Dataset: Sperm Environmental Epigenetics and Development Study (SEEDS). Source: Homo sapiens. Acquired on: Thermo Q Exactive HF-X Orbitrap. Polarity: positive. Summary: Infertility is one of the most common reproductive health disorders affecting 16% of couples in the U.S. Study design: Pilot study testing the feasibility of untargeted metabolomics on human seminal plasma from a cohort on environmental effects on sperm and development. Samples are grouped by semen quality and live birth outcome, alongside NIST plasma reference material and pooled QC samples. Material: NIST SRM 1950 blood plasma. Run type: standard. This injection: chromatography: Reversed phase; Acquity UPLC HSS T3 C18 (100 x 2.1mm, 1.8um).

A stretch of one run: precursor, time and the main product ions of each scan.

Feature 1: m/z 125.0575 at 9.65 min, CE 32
55.055 4
62.936 4
69.034 3
78.998 7
80.049 3
81.071 4
92.901 35
92.950 8
93.013 23
95.933 4
97.008 11
97.040 3
107.029 4
108.045 4
108.941 19
110.912 3
110.957 14
111.023 100

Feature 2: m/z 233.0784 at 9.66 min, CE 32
56.965 5
84.960 20
99.080 10
100.991 10
127.007 3
155.038 31
156.992 6
171.007 6
173.049 80
175.002 6
183.033 8
187.001 9
189.017 15
191.058 18
201.046 100
205.010 19
219.021 39
220.995 3

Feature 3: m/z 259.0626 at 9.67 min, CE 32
84.959 17
168.926 9
183.914 6
185.929 10
199.066 5
202.912 7
203.939 12
212.947 21
213.960 12
218.869 18
220.883 5
225.020 5
227.042 14
230.957 8
231.970 9
243.032 10
244.927 12
245.046 100

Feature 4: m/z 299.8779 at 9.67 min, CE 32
84.960 21
105.934 21
141.091 91
195.874 27
197.889 21
202.076 18
211.133 42
254.844 39
255.860 42
272.860 22
285.034 27
285.862 100
286.046 25

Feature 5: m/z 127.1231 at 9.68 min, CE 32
80.993 5
82.065 4
84.081 6
94.899 3
95.008 18
99.003 13
100.075 3
111.023 3
113.019 100
127.121 3

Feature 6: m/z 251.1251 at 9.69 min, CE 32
71.086 5
84.960 9
98.985 6
161.011 6
173.012 10
173.049 15
188.970 37
191.024 7
191.060 34
192.965 8
204.964 7
206.981 50
209.074 5
218.979 27
220.996 5
223.078 8
236.991 40
251.126 100

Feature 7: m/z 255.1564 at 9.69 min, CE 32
59.970 9
84.960 46
93.958 8
139.072 27
145.100 15
147.118 16
159.116 12
185.047 12
196.919 26
198.927 13
211.025 12
223.065 35
225.042 23
227.021 25
240.940 62
241.028 17
241.080 100
241.950 13

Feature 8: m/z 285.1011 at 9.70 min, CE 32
80.948 17
84.960 100
225.078 11
238.874 37
242.934 12
248.795 11
253.078 56
256.883 37
258.876 14
271.087 78

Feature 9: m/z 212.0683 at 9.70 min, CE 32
83.930 2
106.073 3
127.956 7
136.085 3
145.966 16
151.076 19
152.079 79
152.107 4
159.982 13
163.977 6
165.092 10
166.095 88
166.121 3
177.994 9
181.916 3
194.090 100
195.078 2
198.982 3

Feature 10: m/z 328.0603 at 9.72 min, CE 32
55.935 15
114.849 6
164.084 52
165.091 6
166.099 9
210.000 11
238.029 100
268.063 7
272.261 7
314.046 16

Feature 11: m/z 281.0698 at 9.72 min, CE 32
56.965 5
73.047 2
84.960 3
180.890 2
197.893 3
208.884 6
226.892 3
234.021 4
236.876 2
248.908 3
248.967 4
249.042 17
252.030 5
252.883 4
253.882 6
265.020 4
266.992 3
267.054 100

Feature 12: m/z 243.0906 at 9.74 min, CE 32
84.959 6
181.055 3
181.916 2
183.911 5
184.913 11
196.920 9
196.970 2
199.064 7
200.919 3
202.875 4
202.922 4
210.938 3
211.064 24
214.929 5
220.886 10
228.938 7
229.000 4
229.075 100

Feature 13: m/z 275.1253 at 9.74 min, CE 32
84.959 6
86.087 1
139.074 2
190.898 2
200.079 1
201.803 2
205.885 2
206.888 2
229.079 7
234.886 2
242.930 2
260.903 6
261.042 4
275.125 100

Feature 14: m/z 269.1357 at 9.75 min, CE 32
81.070 16
84.960 36
93.069 13
99.081 15
109.101 14
137.059 14
139.074 24
193.056 13
222.900 28
240.907 21
269.138 100

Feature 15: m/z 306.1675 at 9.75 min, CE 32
62.975 4
100.076 53
202.873 9
203.875 9
219.870 19
220.882 5
221.885 13
226.879 5
246.904 7
263.903 5
291.938 10
306.168 100

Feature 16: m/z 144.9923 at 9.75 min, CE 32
56.965 2
71.952 2
84.960 100
88.076 2
98.987 10
99.044 8
100.959 3
102.971 9
116.998 6
127.039 3
135.008 2

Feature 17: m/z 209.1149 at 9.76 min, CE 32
72.938 11
84.960 100
90.948 15
99.081 12
102.970 6
114.985 16
116.986 7
130.979 25
131.000 8
132.996 20
144.982 8
148.991 19
158.974 35
162.994 15
176.983 93
191.071 10
194.992 8
209.118 75

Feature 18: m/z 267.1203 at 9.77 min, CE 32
84.960 100
235.131 76

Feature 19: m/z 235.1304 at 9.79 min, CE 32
74.075 4
84.960 13
99.081 4
100.990 3
119.931 4
145.018 4
163.028 5
174.900 4
179.106 6
188.970 5
189.046 7
202.896 5
203.103 7
204.992 4
207.054 12
220.909 7
221.036 4
235.132 100

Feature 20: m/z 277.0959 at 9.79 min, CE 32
72.937 31
84.960 100
181.055 18
190.874 34
199.064 58
203.103 52
206.867 19
207.876 20
208.883 86
217.077 47
218.869 37
220.882 18
227.061 17
235.170 43
236.878 32
245.071 40
262.927 48
262.985 23

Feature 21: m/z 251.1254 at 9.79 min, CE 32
80.948 5
84.960 9
98.984 6
125.098 5
156.945 6
161.011 10
173.011 12
174.952 13
188.970 39
192.966 7
204.966 5
206.980 66
218.979 30
220.996 7
236.991 44
237.992 4
251.122 100

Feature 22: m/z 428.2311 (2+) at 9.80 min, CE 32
71.129 1
104.664 1
107.051 1
107.064 1
119.673 1
237.826 1
428.230 100
833.464 7
834.486 2

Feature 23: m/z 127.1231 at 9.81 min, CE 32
79.013 2
80.993 6
82.065 4
84.081 7
95.009 17
99.003 13
100.075 4
110.940 2
111.023 3
113.019 100
127.122 3

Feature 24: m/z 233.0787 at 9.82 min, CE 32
56.965 5
84.960 25
99.081 11
100.991 12
155.039 29
171.008 6
173.049 84
175.002 7
183.035 7
186.999 11
187.054 6
189.017 17
191.060 18
201.046 100
205.012 25
215.081 14
219.022 45
220.997 4

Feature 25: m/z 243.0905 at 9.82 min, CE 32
84.960 10
90.036 3
183.913 8
184.912 17
196.922 14
196.958 4
199.064 6
200.923 4
202.876 5
202.922 6
210.938 7
211.063 24
214.932 6
220.885 10
224.920 4
228.925 11
229.001 4
229.075 100

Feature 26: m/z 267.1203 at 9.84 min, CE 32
59.473 100
235.133 97

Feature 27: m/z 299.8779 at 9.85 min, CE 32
105.934 37
111.136 26
141.091 96
197.890 45
211.133 68
253.844 29
254.846 30
255.861 76
269.870 28
281.050 35
282.054 31
283.042 40
284.032 32
285.862 100
285.925 29
286.033 30

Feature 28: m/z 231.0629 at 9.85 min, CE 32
84.960 57
105.033 10
150.998 10
159.013 13
169.011 19
173.005 22
174.900 31
183.025 11
183.914 13
185.007 27
192.912 35
198.985 15
199.024 59
202.872 9
203.017 37
203.059 12
217.033 100

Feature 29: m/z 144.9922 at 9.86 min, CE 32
56.965 2
84.960 100
98.987 9
99.044 9
100.958 4
102.970 9
116.998 6
117.070 2
127.039 3
143.118 3
144.995 2

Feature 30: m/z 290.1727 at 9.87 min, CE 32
55.934 1
84.960 2
105.936 1
192.099 2
203.883 3
218.868 6
220.882 1
258.055 3
262.829 1
272.165 1
276.068 2
290.173 100

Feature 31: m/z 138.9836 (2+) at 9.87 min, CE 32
55.200 81
122.723 100
211.496 85
219.311 99

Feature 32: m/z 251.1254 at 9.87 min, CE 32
70.086 7
84.960 11
89.060 8
98.984 15
100.993 6
161.011 12
163.068 7
173.012 22
174.953 10
188.970 52
192.964 8
206.980 88
208.883 9
218.980 36
220.995 9
236.990 58
241.023 10
251.125 100

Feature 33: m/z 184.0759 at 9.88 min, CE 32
88.952 4
89.091 3
98.984 5
104.948 6
104.962 2
106.963 8
129.070 5
152.968 3
156.083 3
184.076 100

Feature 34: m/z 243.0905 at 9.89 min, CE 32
84.960 7
178.907 3
183.913 7
184.914 17
196.921 10
196.970 3
198.929 3
199.064 7
202.875 6
202.922 6
210.938 5
211.064 25
214.932 3
220.885 13
228.947 7
228.999 5
229.021 5
229.075 100

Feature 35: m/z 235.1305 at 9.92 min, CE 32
84.960 16
98.975 8
145.018 7
174.993 6
179.105 7
187.844 5
188.967 8
189.044 16
207.054 15
220.905 9
235.133 100

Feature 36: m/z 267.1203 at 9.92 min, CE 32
123.041 55
139.065 57
178.901 56
235.133 100

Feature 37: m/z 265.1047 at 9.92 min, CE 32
84.960 48
172.975 22
190.827 17
190.871 24
190.983 21
202.986 86
208.884 40
220.995 100
227.951 24
232.997 51
233.120 23
237.910 48
251.006 52
251.926 20

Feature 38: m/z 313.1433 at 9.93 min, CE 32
71.086 4
84.961 4
91.054 30
149.023 15
220.885 3
265.020 4
281.050 20
283.031 14
296.950 4
297.042 4
299.062 100

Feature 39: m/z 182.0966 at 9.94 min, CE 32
55.935 24
71.929 35
72.937 40
84.960 8
89.940 43
90.948 43
102.948 100
104.963 57
105.935 37
107.950 14
117.935 13
118.943 9
119.951 35
120.959 12
122.975 8
137.961 10
149.961 26
182.097 25

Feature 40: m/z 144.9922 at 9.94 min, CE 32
71.050 2
71.952 2
84.960 100
98.987 9
99.044 8
100.959 4
102.971 8
116.999 6
117.038 2
127.039 3

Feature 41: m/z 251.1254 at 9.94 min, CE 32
80.948 7
84.960 9
98.984 13
116.985 7
161.011 12
173.012 11
174.952 11
188.969 50
192.966 10
204.963 10
206.981 87
218.980 44
220.997 11
236.992 57
251.126 100

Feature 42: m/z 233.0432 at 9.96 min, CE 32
56.965 5
84.960 20
99.080 10
100.991 10
155.038 27
156.992 5
171.006 7
173.015 5
173.049 76
175.001 6
183.034 5
187.001 8
189.017 13
191.060 16
201.046 100
205.011 20
215.080 6
219.022 47

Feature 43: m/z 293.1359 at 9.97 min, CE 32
84.937 4
84.959 5
132.956 3
171.847 3
174.898 4
199.865 3
202.871 5
220.881 9
230.884 5
233.112 4
235.091 10
248.893 10
261.906 3
264.822 6
266.901 5
278.902 4
279.914 6
293.132 100

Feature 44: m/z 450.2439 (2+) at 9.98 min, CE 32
89.470 1
112.553 1
146.172 1
203.881 2
246.069 1
303.803 2
349.806 1
405.877 2
419.852 2
450.243 100
458.233 1
467.903 1
638.884 1
877.504 7
878.496 2

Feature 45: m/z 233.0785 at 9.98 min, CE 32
56.965 5
84.960 27
99.081 13
100.992 10
155.038 28
156.990 5
171.008 7
173.049 83
175.002 6
183.034 6
187.000 10
189.018 14
191.058 17
201.046 100
205.011 23
215.080 5
219.021 40
233.079 33

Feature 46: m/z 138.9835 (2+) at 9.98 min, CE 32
67.552 90
72.418 93
118.725 98
124.959 100
273.782 87

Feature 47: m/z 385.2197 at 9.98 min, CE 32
80.947 4
299.332 3
324.771 3
385.220 100

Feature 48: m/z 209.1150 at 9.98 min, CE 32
72.937 14
84.960 81
90.948 11
99.081 13
102.948 6
114.985 13
116.964 7
118.943 6
130.980 14
132.995 15
144.982 13
148.991 15
158.974 25
162.993 16
176.984 75
191.070 7
194.990 7
209.117 100

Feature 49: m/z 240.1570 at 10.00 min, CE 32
55.935 16
73.095 8
90.945 8
102.948 10
104.963 10
105.033 38
181.916 54
194.930 8
198.926 10
199.928 21
212.945 9
222.146 74
225.944 17
226.000 8
226.048 28
227.019 8
229.004 10
240.160 100

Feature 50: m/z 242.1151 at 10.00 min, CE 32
55.935 6
165.901 5
167.917 2
168.926 4
182.940 8
183.912 100
184.914 3
185.928 6
196.920 8
201.923 33
203.939 8
211.906 3
213.924 5
214.931 4
219.933 5
227.938 30
229.919 8
242.114 13

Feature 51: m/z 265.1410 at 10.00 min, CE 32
56.045 12
72.936 14
84.960 46
93.074 13
176.902 16
190.985 22
202.985 51
208.883 26
219.900 27
220.996 100
227.952 20
232.996 30
237.907 42
251.008 36

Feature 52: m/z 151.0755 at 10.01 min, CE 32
56.942 14
72.937 31
74.953 11
84.959 4
86.953 52
88.933 8
88.968 76
89.940 6
90.948 9
95.049 5
102.948 21
104.963 100
118.943 7
118.979 39
122.975 6
123.044 9
136.990 10
151.075 5

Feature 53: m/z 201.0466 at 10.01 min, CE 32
56.965 9
84.960 25
99.081 9
100.991 13
106.944 11
108.959 19
115.006 5
127.006 4
136.954 10
145.020 3
154.965 21
155.038 22
159.013 16
166.078 8
173.049 100
187.019 4
191.059 22
201.043 40

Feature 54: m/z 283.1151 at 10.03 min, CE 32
84.960 95
208.130 100
236.878 48
238.872 35
241.040 47
250.899 32
251.085 63
269.888 67

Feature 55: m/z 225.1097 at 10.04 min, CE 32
84.960 35
99.080 8
130.983 13
144.997 17
164.971 8
179.002 12
183.013 28
192.941 10
193.038 7
193.121 12
196.916 7
197.013 14
207.063 7
209.030 9
210.950 40
211.002 8
211.048 21
225.111 100

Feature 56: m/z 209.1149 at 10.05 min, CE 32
72.937 14
80.949 5
84.960 100
90.948 10
99.080 17
102.970 7
114.984 15
118.944 7
130.980 15
132.995 23
144.980 11
148.991 14
158.974 25
162.994 18
176.984 85
194.993 6
197.927 6
209.117 58

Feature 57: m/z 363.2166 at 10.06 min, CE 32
110.037 14
163.112 100
205.044 16
219.874 18
267.176 32
285.189 27
285.750 20

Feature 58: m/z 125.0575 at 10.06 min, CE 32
62.936 5
74.931 2
78.997 8
79.054 3
92.901 34
92.949 7
93.013 19
95.933 3
96.941 3
97.008 12
97.028 3
97.064 2
104.947 3
108.044 4
108.941 21
110.913 5
110.956 13
111.023 100

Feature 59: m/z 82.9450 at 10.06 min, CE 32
55.055 100
56.050 15

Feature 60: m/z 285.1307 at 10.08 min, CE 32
84.960 56
123.043 9
134.105 8
137.059 11
238.871 22
239.128 9
252.882 8
256.881 29
271.063 9
285.131 100

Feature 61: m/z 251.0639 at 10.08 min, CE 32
84.960 11
98.985 21
137.059 93
161.010 14
173.012 19
174.956 14
188.969 58
189.090 13
192.962 11
193.025 14
202.983 12
206.980 100
215.108 11
218.980 50
219.054 12
220.995 11
233.118 43
236.991 78

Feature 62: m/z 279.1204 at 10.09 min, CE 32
72.938 11
80.948 14
84.959 30
149.024 100
165.090 19
190.873 23
208.883 32
214.919 15
218.866 14
219.099 11
221.123 12
232.930 46
233.069 18
235.895 12
236.873 14
247.009 14
264.872 22
269.842 11

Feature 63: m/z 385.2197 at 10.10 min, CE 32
274.305 1
385.220 100

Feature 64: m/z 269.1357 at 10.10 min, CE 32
84.960 38
173.048 14
222.900 20
251.179 14
269.134 100

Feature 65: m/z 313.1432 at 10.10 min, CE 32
57.071 3
84.959 3
91.054 32
95.086 3
127.024 3
149.024 16
202.877 4
220.882 3
242.894 3
265.023 5
278.942 4
281.052 21
283.032 12
296.955 4
297.049 4
299.062 100

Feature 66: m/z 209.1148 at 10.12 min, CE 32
72.937 13
84.960 96
90.948 11
99.079 10
102.948 7
114.984 18
116.963 7
116.986 6
130.981 23
130.999 7
132.994 24
144.982 17
148.990 19
158.973 24
162.993 21
176.984 100
191.069 6
209.117 61

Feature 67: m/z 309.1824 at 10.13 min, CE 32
72.937 23
80.948 12
102.948 12
109.064 11
190.873 46
191.880 18
206.868 28
208.884 100
209.890 12
218.869 42
219.874 9
220.883 16
224.882 13
236.879 42
252.873 16
262.888 61
302.778 12

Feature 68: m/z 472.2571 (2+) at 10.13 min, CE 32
72.936 1
111.861 1
118.056 2
360.136 2
472.257 100
921.529 8
922.512 3

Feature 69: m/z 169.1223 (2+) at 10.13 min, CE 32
60.938 7
76.933 14
77.941 7
90.949 20
93.936 28
94.944 9
95.952 3
106.944 84
107.951 3
108.959 100
118.956 8
122.938 11
124.954 5
134.938 9
136.954 16
140.950 5
152.950 3
154.965 15

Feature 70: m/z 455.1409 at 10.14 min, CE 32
136.923 8
206.870 7
325.149 9
337.307 7
343.160 14
361.166 20
423.120 14
441.124 100

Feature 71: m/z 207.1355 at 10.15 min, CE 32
72.937 17
84.960 69
90.948 16
99.080 38
100.991 17
128.957 40
128.986 20
145.963 20
146.968 72
146.996 52
160.948 35
164.978 33
165.008 29
174.993 32
177.956 16
178.958 90
192.970 100
207.137 76

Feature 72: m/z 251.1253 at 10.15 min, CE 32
84.960 6
98.984 7
161.012 8
173.010 13
174.953 7
188.969 33
191.061 6
192.964 6
204.965 9
206.980 55
207.977 5
218.981 25
220.995 6
236.950 5
236.993 35
241.022 6
251.128 100

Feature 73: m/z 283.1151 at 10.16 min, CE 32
84.960 39
208.887 20
251.086 100
254.884 24
255.881 24
256.881 19
268.923 23
268.983 24
283.117 96

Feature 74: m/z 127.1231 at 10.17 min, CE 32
78.997 2
79.013 2
80.993 5
82.065 4
84.081 7
94.899 3
95.008 16
99.003 14
100.075 3
111.022 4
113.019 100
127.122 3
